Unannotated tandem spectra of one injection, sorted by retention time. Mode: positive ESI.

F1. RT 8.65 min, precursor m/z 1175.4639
587.2291[648] 588.2325[252] 589.2446[999] 590.2480[376] 591.2501[70]

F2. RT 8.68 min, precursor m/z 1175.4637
587.2294[753] 588.2327[288] 589.2448[999] 590.2480[370] 591.2503[69]

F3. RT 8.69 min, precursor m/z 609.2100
142.9326[54] 200.9487[107] 505.2038[61] 533.1938[331] 534.2007[144] 535.2108[460] 536.2220[90] 537.2281[88] 539.2448[109] 565.2136[58] 567.2333[103] 577.1793[53] 609.2098[999]

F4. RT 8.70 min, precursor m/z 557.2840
123.1084[43] 124.9285[38] 198.9717[691] 216.9800[77] 465.2350[999] 466.2385[257] 486.4353[94] 557.2832[370]

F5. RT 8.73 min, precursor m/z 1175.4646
587.2286[999] 588.2333[409] 589.2438[782] 590.2461[285] 591.2481[59]

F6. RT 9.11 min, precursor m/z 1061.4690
529.2237[240] 530.2264[103] 531.2394[999] 532.2421[363] 533.2489[59]

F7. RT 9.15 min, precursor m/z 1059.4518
529.2235[695] 530.2268[260] 531.2386[999] 532.2421[342] 533.2447[57]

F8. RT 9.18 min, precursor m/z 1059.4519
529.2239[999] 530.2271[328] 531.2382[686] 532.2413[240] 533.2451[32]

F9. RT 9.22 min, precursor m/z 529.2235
184.8861[11] 441.2110[35] 442.2143[44] 443.2194[23] 444.2268[12] 456.2308[160] 457.2358[78] 458.2434[63] 459.2495[27] 483.2178[21] 485.2305[15] 501.2283[12] 503.2441[16] 529.2236[999]

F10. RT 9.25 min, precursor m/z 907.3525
226.9489[9] 515.1943[6] 573.1869[5] 907.3501[999]

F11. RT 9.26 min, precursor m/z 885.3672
91.0447[77] 119.0780[487] 377.0546[64] 455.1020[63] 649.2117[151] 650.2168[60] 689.2423[248] 690.2469[137] 767.2900[414] 768.2908[234] 769.2973[60] 807.3216[362] 808.3267[119] 885.3669[999]

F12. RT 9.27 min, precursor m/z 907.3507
226.9470[6] 342.7733[5] 515.2027[15] 907.3504[999]

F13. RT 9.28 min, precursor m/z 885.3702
119.0782[453] 377.0512[86] 495.1306[94] 571.1606[87] 649.2145[219] 650.2173[82] 689.2426[296] 690.2489[129] 767.2900[477] 768.2892[262] 769.2976[96] 807.3222[328] 808.3290[174] 885.3679[999]

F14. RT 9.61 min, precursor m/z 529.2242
90.9679[207] 105.0613[77] 158.9579[302] 184.8850[350] 190.8979[209] 226.9488[159] 256.2027[106] 256.2589[67] 456.2314[188] 457.2414[138] 458.2480[108] 459.2580[82] 529.2241[999]

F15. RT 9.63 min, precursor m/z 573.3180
123.1120[56] 125.9287[114] 126.9367[180] 184.8822[148] 200.9474[94] 223.0674[139] 242.8461[61] 346.7884[85] 476.3227[172] 491.3477[139] 493.3638[74] 571.4077[78] 571.4641[110] 573.3188[999]

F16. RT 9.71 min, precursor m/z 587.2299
158.9593[81] 184.8854[145] 284.8121[159] 482.2107[80] 483.2220[104] 484.2196[100] 485.2366[173] 511.2172[113] 513.2307[182] 528.2108[82] 529.2180[135] 543.2411[123] 545.2503[153] 587.2310[999]

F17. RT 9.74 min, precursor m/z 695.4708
158.9591[38] 184.8859[110] 190.8996[104] 200.9496[27] 209.1875[37] 226.9480[59] 283.2241[32] 285.2442[27] 285.8193[31] 352.7994[53] 469.2793[129] 470.2772[100] 533.4254[45] 695.4708[999]

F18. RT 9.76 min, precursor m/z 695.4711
158.9589[92] 184.8861[59] 190.8963[204] 200.9480[60] 209.1853[71] 216.9205[90] 226.9479[147] 283.2239[57] 284.8137[92] 352.7997[100] 353.8007[58] 469.2790[330] 470.2827[70] 695.4721[999]

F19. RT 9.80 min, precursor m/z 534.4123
90.9679[124] 158.9590[112] 184.8842[230] 194.9998[60] 196.9709[112] 214.9818[186] 230.9764[110] 282.2756[112] 284.8175[88] 285.8109[54] 320.2166[85] 531.2409[292] 532.2421[189] 534.4131[999]

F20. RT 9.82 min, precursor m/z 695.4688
158.9583[133] 184.8853[108] 190.8972[309] 200.9462[61] 211.2038[64] 216.9200[66] 226.9501[398] 284.8137[68] 285.8120[76] 352.8025[224] 445.2789[72] 469.2784[454] 470.2834[115] 695.4725[999]

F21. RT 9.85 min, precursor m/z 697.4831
90.9678[47] 158.9611[47] 184.8841[42] 190.8967[86] 200.9484[24] 226.9488[105] 284.8117[22] 285.2432[44] 469.2762[247] 470.2791[31] 695.4708[170] 697.4865[999]

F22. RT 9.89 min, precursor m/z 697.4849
158.9599[39] 184.8836[65] 190.8967[91] 200.9497[34] 226.9476[103] 264.2671[142] 446.7239[40] 455.2574[34] 469.2773[133] 470.2776[40] 483.2944[44] 535.4257[34] 695.4713[113] 697.4869[999]

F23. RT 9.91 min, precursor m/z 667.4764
90.9667[44] 158.9580[211] 184.8837[76] 200.9485[51] 226.9481[290] 284.8128[131] 285.8130[69] 342.7688[42] 446.7240[52] 667.4757[999]

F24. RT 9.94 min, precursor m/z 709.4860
184.8827[24] 200.9475[121] 216.9186[20] 226.9475[58] 283.2212[35] 336.9234[33] 445.2827[58] 468.2685[21] 469.2721[20] 483.2913[131] 484.2947[46] 547.4269[48] 707.1749[33] 709.4860[999]

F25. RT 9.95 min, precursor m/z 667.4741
90.9652[31] 158.9582[117] 162.9019[46] 184.8837[31] 200.9472[31] 226.9497[138] 284.8105[75] 285.8111[42] 302.8204[30] 505.4202[29] 664.4277[26] 667.4753[999]

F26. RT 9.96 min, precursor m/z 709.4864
158.9597[41] 200.9489[257] 216.9212[52] 226.9488[70] 284.8136[54] 299.2669[36] 336.9240[85] 342.2028[44] 352.8047[50] 483.2947[75] 570.3988[38] 706.9680[39] 707.1671[49] 709.4871[999]

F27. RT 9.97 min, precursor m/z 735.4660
158.9593[66] 216.9183[37] 226.9496[119] 479.2538[39] 570.4105[38] 667.4756[999] 668.4827[359] 669.4848[77]

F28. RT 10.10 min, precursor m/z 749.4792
493.2777[32] 681.4926[999] 682.4945[383] 683.5003[116]

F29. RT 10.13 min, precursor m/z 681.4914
80.9389[12] 115.0804[16] 158.9583[11] 185.0381[9] 216.9205[22] 226.9471[11] 284.8122[11] 342.7741[10] 347.0925[9] 352.8052[12] 405.3486[13] 519.4474[10] 679.5963[10] 681.4913[999]

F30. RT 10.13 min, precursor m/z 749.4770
681.4918[999] 682.4959[450] 683.5000[113] 703.4677[32]

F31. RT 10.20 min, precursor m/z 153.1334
96.0725[194] 111.0836[62] 125.0992[46] 153.1334[999]

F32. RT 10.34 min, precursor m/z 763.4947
158.9594[31] 226.9485[78] 695.5070[999] 696.5110[468] 697.5133[117]

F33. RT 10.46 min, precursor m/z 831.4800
158.9588[120] 216.9174[45] 218.9164[30] 226.9492[286] 320.8650[32] 362.9233[54] 695.5067[999] 696.5106[358] 697.5174[87]

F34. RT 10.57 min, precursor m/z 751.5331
90.9678[25] 158.9578[46] 216.9208[84] 218.9149[18] 226.9478[71] 243.9392[15] 339.2934[15] 352.8027[17] 410.8587[19] 495.2910[109] 497.3134[79] 498.3077[20] 523.3255[39] 751.5339[999]

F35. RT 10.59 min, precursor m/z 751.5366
90.9677[30] 158.9592[115] 184.8843[39] 216.9209[131] 218.9107[28] 226.9478[141] 243.9369[28] 352.7983[43] 495.2947[149] 496.2968[36] 497.3082[76] 524.3225[34] 695.5138[35] 751.5333[999]

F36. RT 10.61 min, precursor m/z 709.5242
90.9652[18] 142.9363[21] 158.9579[28] 200.9486[392] 216.9200[24] 226.9513[44] 273.1783[39] 336.9254[97] 338.9361[22] 571.3958[98] 572.4041[64] 709.5234[999]

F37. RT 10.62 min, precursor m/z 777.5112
200.9493[98] 226.9494[43] 336.9260[41] 709.5231[999] 710.5267[421] 711.5284[95]

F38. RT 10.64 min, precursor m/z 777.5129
200.9483[102] 226.9491[31] 507.2903[31] 521.3109[51] 709.5227[999] 710.5264[412] 711.5284[125]

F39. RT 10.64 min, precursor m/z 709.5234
90.9673[18] 158.9577[24] 184.8842[25] 200.9487[258] 218.9127[20] 226.9483[63] 336.9264[81] 404.9229[16] 709.5232[999]

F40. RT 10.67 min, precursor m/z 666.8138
90.9676[151] 158.9582[340] 200.9498[67] 226.9482[999] 227.9528[53] 294.9362[63] 362.9262[46]

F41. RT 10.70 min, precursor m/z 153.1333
96.0722[63] 98.0755[39] 111.0835[47] 125.0998[100] 153.1332[999]

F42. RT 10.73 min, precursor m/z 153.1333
96.0713[87] 98.0746[29] 111.0834[25] 125.1014[112] 137.1001[27] 153.1334[999]

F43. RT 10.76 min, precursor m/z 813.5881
90.9676[39] 158.9594[96] 200.9509[101] 216.9193[203] 218.9145[85] 226.9488[234] 336.9273[74] 352.8964[51] 813.5860[999]

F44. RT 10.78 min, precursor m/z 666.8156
90.9673[150] 134.9978[31] 158.9582[435] 200.9476[70] 226.9487[999] 294.9367[31] 362.9275[77]

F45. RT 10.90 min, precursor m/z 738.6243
90.9682[59] 158.9588[49] 200.9462[32] 226.9465[70] 479.3440[123] 480.3537[40] 735.4686[49] 735.5895[156] 736.6038[294] 738.6249[999]

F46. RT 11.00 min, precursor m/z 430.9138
90.9676[761] 158.9589[999] 226.9496[371] 429.3141[38]

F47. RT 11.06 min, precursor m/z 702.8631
90.9677[54] 158.9588[203] 200.9489[65] 226.9489[999] 227.9495[44] 294.9403[50] 362.9249[123] 430.9126[59]

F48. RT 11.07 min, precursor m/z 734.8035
90.9672[79] 158.9585[251] 200.9475[55] 226.9484[999] 294.9356[34] 362.9247[121] 430.9143[38]

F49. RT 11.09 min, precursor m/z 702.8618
90.9673[46] 158.9589[313] 200.9481[37] 226.9487[999] 294.9359[61] 362.9258[142] 430.9123[44]

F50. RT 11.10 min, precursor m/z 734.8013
90.9673[117] 158.9586[259] 226.9484[999] 227.9515[42] 294.9394[39] 362.9244[106] 430.9151[37]

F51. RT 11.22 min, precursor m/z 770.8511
90.9674[54] 158.9590[173] 226.9482[999] 227.9526[41] 294.9366[38] 362.9241[188] 430.9121[132]

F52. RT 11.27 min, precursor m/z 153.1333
96.0732[64] 98.0762[23] 111.0833[28] 125.0997[103] 153.1332[999]

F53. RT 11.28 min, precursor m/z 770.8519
90.9679[42] 158.9590[174] 226.9486[999] 294.9360[54] 362.9258[183] 430.9116[93]

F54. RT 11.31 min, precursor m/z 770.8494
90.9683[49] 158.9588[209] 200.9474[42] 226.9486[999] 227.9513[64] 294.9383[88] 362.9252[258] 430.9131[144]

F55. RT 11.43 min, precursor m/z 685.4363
685.4366[999]

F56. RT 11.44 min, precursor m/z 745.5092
83.0509[999] 158.9590[90] 200.9488[312] 226.9484[211] 336.9245[124] 404.9221[35] 685.4329[51]

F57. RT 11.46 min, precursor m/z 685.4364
226.9487[9] 685.4368[999]

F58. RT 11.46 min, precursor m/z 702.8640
90.9681[73] 158.9592[235] 226.9486[999] 227.9525[38] 294.9380[41] 362.9253[148] 430.9132[62] 565.4246[39]

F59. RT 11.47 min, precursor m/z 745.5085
83.0509[999] 84.0527[68] 90.9695[46] 158.9585[169] 200.9484[547] 216.9194[57] 226.9480[242] 268.9642[43] 270.9744[81] 336.9261[297] 362.9252[34] 404.9143[160] 472.8988[40] 685.4425[57]

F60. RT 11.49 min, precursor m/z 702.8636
90.9674[70] 158.9588[267] 226.9486[999] 227.9516[45] 294.9371[54] 362.9258[146] 430.9125[48]

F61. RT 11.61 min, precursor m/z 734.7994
90.9678[65] 158.9591[357] 226.9485[999] 227.9529[44] 294.9399[37] 362.9255[196] 430.9141[91] 691.5134[33]

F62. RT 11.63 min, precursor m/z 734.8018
90.9674[48] 158.9584[271] 226.9485[999] 227.9534[31] 294.9361[64] 362.9261[142] 430.9113[51]

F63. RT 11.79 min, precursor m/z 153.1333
96.0715[126] 111.0834[41] 123.0861[18] 125.1000[107] 137.1002[29] 153.1332[999]

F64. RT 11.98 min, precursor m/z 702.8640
90.9673[57] 158.9589[250] 226.9485[999] 227.9525[45] 294.9374[57] 362.9259[152] 430.9135[57]

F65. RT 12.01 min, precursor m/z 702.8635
90.9670[75] 158.9589[245] 226.9488[999] 227.9516[44] 294.9383[53] 362.9250[166] 430.9143[58]

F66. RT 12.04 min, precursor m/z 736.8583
90.9684[80] 158.9595[275] 200.9494[31] 226.9490[999] 227.9498[49] 228.9556[38] 294.9358[59] 362.9230[124] 430.9160[57]

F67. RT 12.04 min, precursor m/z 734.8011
90.9673[68] 158.9588[217] 226.9483[999] 294.9368[42] 362.9235[132] 430.9101[69] 691.5084[33]

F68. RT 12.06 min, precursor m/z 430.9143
90.9675[796] 158.9588[999] 159.9640[38] 226.9488[412]

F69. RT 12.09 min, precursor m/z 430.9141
90.9675[691] 158.9591[999] 159.9630[38] 226.9489[342]

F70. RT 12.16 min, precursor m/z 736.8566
90.9679[101] 158.9589[321] 200.9494[40] 226.9484[999] 227.9496[39] 294.9385[75] 362.9255[228] 430.9132[116] 691.5095[56]

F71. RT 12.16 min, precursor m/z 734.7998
90.9673[44] 158.9584[214] 226.9484[999] 227.9564[43] 294.9369[49] 362.9250[159] 430.9125[91]

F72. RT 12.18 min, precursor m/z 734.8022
90.9678[52] 158.9590[256] 226.9484[999] 227.9519[51] 294.9362[69] 362.9264[191] 430.9146[90] 691.5104[31]

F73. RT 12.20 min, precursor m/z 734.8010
90.9678[93] 158.9591[287] 226.9490[999] 227.9533[49] 294.9380[70] 362.9258[167] 430.9111[93]

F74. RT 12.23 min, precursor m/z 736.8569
90.9679[114] 158.9590[244] 200.9488[43] 226.9484[999] 227.9519[41] 294.9377[80] 362.9243[166] 430.9141[67] 691.5088[39]

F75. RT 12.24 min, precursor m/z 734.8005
90.9671[64] 158.9590[219] 226.9482[999] 227.9527[53] 294.9371[57] 362.9253[162] 430.9141[47] 691.5054[40]

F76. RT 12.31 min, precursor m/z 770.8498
90.9671[42] 158.9589[150] 226.9489[999] 227.9514[35] 294.9373[61] 362.9245[211] 430.9129[143]

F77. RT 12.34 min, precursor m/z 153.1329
96.0720[127] 98.0760[24] 111.0834[58] 123.0839[14] 125.1017[80] 137.1032[21] 153.1329[999]

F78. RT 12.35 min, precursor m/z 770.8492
90.9675[78] 158.9591[172] 226.9485[999] 227.9527[38] 294.9379[72] 362.9268[203] 430.9147[135]

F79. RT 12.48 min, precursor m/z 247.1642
107.0524[101] 124.0800[999] 125.0832[51] 148.0813[284] 165.1087[75]

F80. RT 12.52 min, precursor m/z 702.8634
90.9675[55] 158.9589[242] 226.9485[999] 227.9519[41] 294.9373[43] 362.9254[155] 430.9133[69]

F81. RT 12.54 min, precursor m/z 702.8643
90.9677[47] 158.9590[232] 226.9486[999] 227.9514[41] 294.9376[47] 362.9257[133] 430.9132[58]

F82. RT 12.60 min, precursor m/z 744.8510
90.9676[66] 158.9583[122] 200.9490[999] 201.9521[41] 226.9483[200] 280.8889[31] 336.9264[388] 404.8391[45] 404.9167[144] 472.8964[57]

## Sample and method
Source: Kyphosus sandwicensis
Instrument: maXis
Preparation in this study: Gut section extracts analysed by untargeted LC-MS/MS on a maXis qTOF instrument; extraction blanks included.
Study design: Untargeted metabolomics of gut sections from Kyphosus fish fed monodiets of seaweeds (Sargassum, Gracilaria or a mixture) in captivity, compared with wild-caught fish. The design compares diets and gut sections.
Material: gut (foregut or midgut)
Setting: farmed
Treatment: Sargassum diet
Data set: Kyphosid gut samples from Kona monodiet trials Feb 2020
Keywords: fish, seaweed, digestion, metabolomics
MassIVE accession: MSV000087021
